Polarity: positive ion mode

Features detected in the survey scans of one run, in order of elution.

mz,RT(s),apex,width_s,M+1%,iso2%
768.725,1040,2.6e1,6,-,-
503.416,1040,2.3e1,3,-,-
589.536,1040,5.7e1,4,-,-
675.629,1040,5.4e1,7,-,-
533.463,1040,3.8e1,6,-,-
974.781,1040,2.9e1,6,-,-
734.746,1041,6.1e1,13,-,-
586.521,1041,5.8e1,4,-,-
510.479,1041,5.6e1,4,-,-
495.453,1041,2.9e1,3,-,-
385.286,1041,2.1e1,6,-,-
107.965,1041,2.0e1,3,-,-
680.681,1041,5.4e1,6,-,-
707.691,1041,4.4e1,4,-,-
679.665,1041,4.3e1,7,-,-
838.824,1041,4.3e1,11,-,-
698.630,1041,4.2e1,3,-,-
469.914,1041,4.2e1,4,-,-
558.481,1041,3.9e1,5,-,-
740.683,1041,3.5e1,6,-,-
673.870,1041,2.7e1,18,-,-
243.938,1041,2.5e1,5,-,-
456.442,1041,2.1e1,7,-,-
429.304,1041,1.7e1,10,-,-
673.620,1042,5.9e1,7,-,-
702.670,1042,5.9e1,4,-,-
546.482,1042,5.5e1,26,-,-
627.543,1042,4.2e1,4,-,-
484.467,1042,3.3e1,10,-,-
751.767,1042,2.3e1,5,-,-
656.593,1042,6.6e1,19,-,-
685.630,1042,3.4e1,5,-,-
447.898,1042,3.2e1,3,-,-
478.424,1042,2.7e1,4,-,-
777.542,1042,2.4e1,4,-,-
563.518,1043,6.5e1,8,-,-
583.589,1043,6.2e1,8,-,-
720.704,1043,5.2e1,11,-,-
573.500,1043,3.7e1,5,-,-
698.205,1043,2.9e1,7,-,-
938.727,1043,2.4e1,5,-,-
689.153,1043,1.2e1,5,-,-
406.321,1043,3.8e1,6,-,-
500.510,1043,2.5e1,8,-,-
529.419,1043,2.2e1,4,-,-
186.144,1043,1.6e1,3,-,-
629.554,1044,5.4e1,10,-,-
625.629,1044,5.2e1,4,-,-
401.932,1044,3.0e1,13,-,-
519.466,1044,2.9e1,3,-,-
509.463,1044,2.7e1,4,-,-
619.419,1044,2.2e1,6,-,-
1042.767,1044,1.8e1,4,-,-
700.195,1044,1.7e1,6,-,-
491.412,1044,1.5e1,4,-,-
634.861,1044,6.3e1,15,-,-
480.433,1044,2.7e1,7,-,-
511.491,1044,2.6e1,3,-,-
725.648,1044,2.2e1,5,-,-
686.191,1044,2.1e1,3,-,-
563.509,1045,6.4e1,12,-,-
730.683,1045,5.2e1,10,-,-
469.908,1045,3.7e1,3,-,-
326.870,1045,2.8e1,5,-,-
517.452,1045,1.1e1,4,-,-
657.583,1045,6.1e1,15,-,-
520.474,1045,5.6e1,8,-,-
838.806,1045,5.3e1,8,-,-
626.554,1045,5.3e1,5,-,-
669.595,1045,5.0e1,18,-,-
696.623,1045,4.9e1,5,-,-
535.484,1045,4.7e1,6,-,-
544.463,1045,4.4e1,4,-,-
146.978,1045,3.6e1,5,-,-
685.167,1045,2.4e1,9,-,-
522.492,1046,6.6e1,10,-,-
115.083,1046,6.4e1,41,-,-
696.634,1046,6.0e1,6,-,-
689.636,1046,5.3e1,5,-,-
422.328,1046,4.7e1,3,-,-
530.445,1046,2.8e1,4,-,-
597.478,1046,2.4e1,5,-,-
583.878,1046,2.2e1,4,-,-
800.779,1046,2.0e1,3,-,-
707.496,1046,1.7e1,3,-,-
651.639,1046,6.8e1,5,-,-
589.519,1046,6.1e1,7,-,-
613.523,1046,5.9e1,4,-,-
575.511,1046,5.4e1,9,-,-
770.829,1046,5.4e1,5,-,-
558.490,1046,3.9e1,6,-,-
518.455,1046,3.8e1,9,-,-
545.462,1046,3.2e1,4,-,-
530.458,1046,3.1e1,6,-,-
504.444,1046,3.0e1,7,-,-
571.468,1046,3.0e1,4,-,-
1074.741,1046,2.2e1,4,-,-
663.454,1047,6.6e1,5,-,-
506.451,1047,4.5e1,8,-,-
585.507,1047,4.1e1,4,-,-
714.661,1047,4.9e1,4,-,-
712.648,1047,3.9e1,5,-,-
704.670,1048,6.3e1,6,-,-
570.578,1048,5.2e1,8,-,-
549.495,1048,5.1e1,10,-,-
694.691,1048,4.4e1,4,-,-
425.351,1048,2.7e1,3,-,-
513.506,1048,2.2e1,5,-,-
470.465,1048,1.8e1,5,-,-
527.420,1048,1.6e1,4,-,-
601.524,1048,5.4e1,21,-,-
689.651,1048,4.9e1,10,-,-
338.339,1048,3.6e1,6,-,-
511.480,1048,3.2e1,8,-,-
487.356,1048,3.1e1,9,-,-
466.423,1048,2.2e1,3,-,-
493.439,1048,1.8e1,4,-,-
700.644,1049,6.6e1,4,-,-
510.490,1049,6.5e1,11,-,-
670.603,1049,6.1e1,9,-,-
742.494,1049,4.7e1,3,-,-
685.621,1049,4.6e1,6,-,-
726.671,1049,3.8e1,7,-,-
541.541,1049,3.7e1,10,-,-
129.986,1049,3.0e1,25,-,-
598.808,1049,1.7e1,5,-,-
786.749,1049,1.5e1,4,-,-
600.527,1049,6.6e1,5,-,-
539.517,1049,5.6e1,9,-,-
587.508,1049,5.1e1,6,-,-
532.477,1049,4.9e1,10,-,-
523.485,1049,3.8e1,3,-,-
731.689,1049,3.5e1,5,-,-
715.664,1049,3.5e1,5,-,-
447.894,1049,2.5e1,4,-,-
186.144,1049,2.1e1,4,-,-
464.408,1049,1.9e1,6,-,-
581.425,1049,1.2e1,6,-,-
414.247,1049,1.2e1,3,-,-
494.455,1050,3.6e1,5,-,-
945.778,1050,1.8e1,5,-,-
782.718,1050,1.8e1,6,-,-
641.570,1050,5.5e1,6,-,-
653.536,1050,2.4e1,5,-,-
143.061,1050,1.7e1,5,-,-
551.516,1051,6.6e1,10,-,-
680.667,1051,5.8e1,5,-,-
508.467,1051,5.6e1,10,-,-
691.662,1051,4.8e1,8,-,-
719.663,1051,3.5e1,5,-,-
682.610,1051,5.3e1,4,-,-
469.921,1051,4.8e1,6,-,-
573.500,1051,4.7e1,7,-,-
714.667,1051,4.7e1,4,-,-
569.447,1051,3.0e1,5,-,-
443.312,1051,2.4e1,4,-,-
763.713,1051,1.8e1,3,-,-
563.518,1052,6.5e1,6,-,-
532.469,1052,5.0e1,10,-,-
706.709,1052,4.7e1,4,-,-
541.533,1052,3.6e1,4,-,-
406.322,1052,3.4e1,7,-,-
516.449,1052,2.8e1,3,-,-
399.297,1052,2.4e1,5,-,-
567.549,1052,6.9e1,27,-,-
600.535,1052,6.3e1,6,-,-
742.479,1052,3.9e1,6,-,-
697.602,1052,2.8e1,5,-,-
792.696,1052,1.6e1,5,-,-
704.670,1053,6.8e1,5,-,-
586.510,1053,6.7e1,14,-,-
645.585,1053,6.6e1,9,-,-
508.476,1053,4.7e1,4,-,-
527.509,1053,3.8e1,3,-,-
571.471,1053,3.5e1,5,-,-
763.481,1053,3.3e1,5,-,-
841.780,1053,2.3e1,6,-,-
553.534,1053,6.7e1,16,-,-
575.508,1053,6.0e1,18,-,-
498.486,1053,5.4e1,14,-,-
669.598,1053,5.2e1,6,-,-
570.584,1053,4.3e1,3,-,-
496.476,1053,4.2e1,6,-,-
727.660,1053,3.2e1,5,-,-
707.711,1053,2.6e1,6,-,-
509.468,1054,3.1e1,5,-,-
313.232,1054,2.3e1,6,-,-
651.849,1055,3.0e1,13,-,-
584.475,1055,2.4e1,4,-,-
507.447,1055,2.2e1,3,-,-
761.753,1055,1.9e1,4,-,-
661.618,1055,6.1e1,5,-,-
530.831,1055,2.9e1,5,-,-
243.936,1055,2.2e1,5,-,-
597.594,1056,6.1e1,7,-,-
102.125,1056,4.8e1,4,-,-
679.657,1056,4.4e1,4,-,-
547.477,1056,4.4e1,12,-,-
537.904,1056,2.7e1,7,-,-
515.887,1056,2.5e1,3,-,-
